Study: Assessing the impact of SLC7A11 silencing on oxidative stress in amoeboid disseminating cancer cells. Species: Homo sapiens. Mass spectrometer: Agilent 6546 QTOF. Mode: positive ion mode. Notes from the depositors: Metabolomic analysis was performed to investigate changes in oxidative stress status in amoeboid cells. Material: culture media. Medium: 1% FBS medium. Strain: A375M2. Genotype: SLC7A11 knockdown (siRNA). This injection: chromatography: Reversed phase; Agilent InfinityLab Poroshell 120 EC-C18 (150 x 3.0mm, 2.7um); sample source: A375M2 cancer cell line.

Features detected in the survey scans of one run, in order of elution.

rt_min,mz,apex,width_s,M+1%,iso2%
13.00,220.039,9.0e3,10,-,-
13.00,1240.340,7.6e3,14,-,-
13.00,257.055,7.3e3,9,-,-
13.00,1450.379,6.5e3,5,-,-
13.01,1085.281,1.1e4,8,-,-
13.01,1239.753,9.5e3,7,56,-
13.01,1240.475,9.0e3,13,-,-
13.01,1085.400,8.9e3,5,-,-
13.01,1085.021,7.9e3,8,-,-
13.01,1240.614,7.6e3,8,-,-
13.01,1447.032,7.3e3,10,-,-
13.01,1240.453,7.2e3,6,-,-
13.01,1239.769,6.6e3,6,80,-
13.01,795.070,6.4e3,11,-,-
13.03,277.136,1.6e4,6,-,-
13.03,1240.325,1.3e4,11,-,-
13.03,1239.887,1.0e4,15,-,-
13.03,1446.700,9.4e3,13,-,-
13.03,425.131,8.9e3,8,-,-
13.03,1446.381,7.8e3,7,159,-
13.03,1084.921,6.9e3,7,-,-
13.05,1239.903,1.1e4,9,-,-
13.05,483.180,9.4e3,5,-,-
13.05,334.170,8.4e3,5,-,-
13.05,1446.558,6.7e3,5,120,-
13.06,523.171,1.9e4,8,27,-
13.06,356.151,1.0e4,8,-,-
13.11,371.234,2.4e4,6,-,-
13.20,389.244,9.4e3,15,-,-
13.28,398.126,1.2e4,6,-,-
13.38,338.151,1.1e4,4,-,-
13.40,389.107,9.3e3,5,-,-
13.41,346.253,2.8e4,6,-,-
13.41,367.125,1.8e4,6,-,-
13.41,290.112,9.4e3,5,-,-
13.45,269.131,8.0e3,8,-,-
13.48,371.233,1.3e4,6,-,-
13.48,190.083,1.2e4,4,-,-
13.55,186.019,1.3e4,7,-,-
13.56,313.093,4.8e4,6,20,-
13.56,335.100,4.5e4,7,21,-
13.56,285.098,4.3e4,6,17,-
13.56,189.066,4.2e4,7,-,-
13.56,373.054,3.8e4,6,-,-
13.56,379.063,2.3e4,9,-,-
13.56,713.155,2.0e4,5,-,-
13.56,307.106,1.9e4,7,-,-
13.56,419.051,1.7e4,9,-,-
13.56,1041.234,1.4e4,5,67,-
13.56,735.138,1.2e4,5,48,-
13.56,142.029,1.2e4,7,-,-
13.56,549.007,1.0e4,7,-,-
13.56,239.074,1.0e4,6,-,-
13.56,521.118,1.0e4,4,-,-
13.56,753.145,9.7e3,5,-,-
13.56,883.100,9.2e3,5,-,-
13.56,345.052,8.5e3,5,-,-
13.56,707.138,7.6e3,4,-,-
13.56,532.078,7.1e3,4,-,-
13.56,266.543,6.7e3,4,-,-
13.58,389.107,2.3e4,6,-,-
13.58,354.073,1.7e4,6,41,-
13.58,367.126,1.2e4,5,-,-
13.58,253.126,1.1e4,5,-,-
13.58,153.997,6.3e3,4,-,-
13.60,521.154,1.1e4,4,-,-
13.61,320.155,2.1e4,6,-,-
13.66,773.263,2.3e4,5,45,-
13.66,376.144,1.2e4,6,-,-
13.71,333.245,1.9e4,6,-,-
13.81,472.215,1.6e4,12,-,-
13.81,266.168,1.4e4,5,-,-
13.93,627.640,7.4e3,55,-,-
13.95,555.197,6.6e3,6,-,-
13.96,706.208,7.8e3,10,-,-
14.15,447.285,1.5e4,16,31,-
14.20,158.958,7.9e3,124,-,-
14.21,289.136,6.5e3,6,-,-
14.26,709.185,1.4e4,12,-,-
14.26,353.110,7.0e3,12,-,-
14.28,424.105,2.4e4,7,-,-
14.30,536.274,1.6e4,6,-,-
14.30,514.292,9.6e3,4,-,-
14.35,611.426,2.8e4,9,35,-
14.35,242.280,2.5e4,6,19,-
14.35,589.444,1.8e4,8,47,-
14.45,649.272,1.7e4,5,-,-
14.46,332.595,3.7e4,7,46,-
14.46,645.208,3.2e4,4,66,-
14.46,323.590,2.8e4,7,41,-
14.46,481.165,1.6e4,7,46,-
14.46,643.262,1.4e4,6,54,-
14.46,840.143,1.1e4,7,44,-
14.46,315.600,1.1e4,7,-,-
14.46,694.209,9.8e3,7,51,-
14.46,716.203,8.0e3,7,-,-
14.46,324.605,7.3e3,6,-,-
14.46,1289.412,7.0e3,4,-,-
14.46,522.164,6.6e3,5,-,-
14.48,710.187,3.6e4,7,37,12
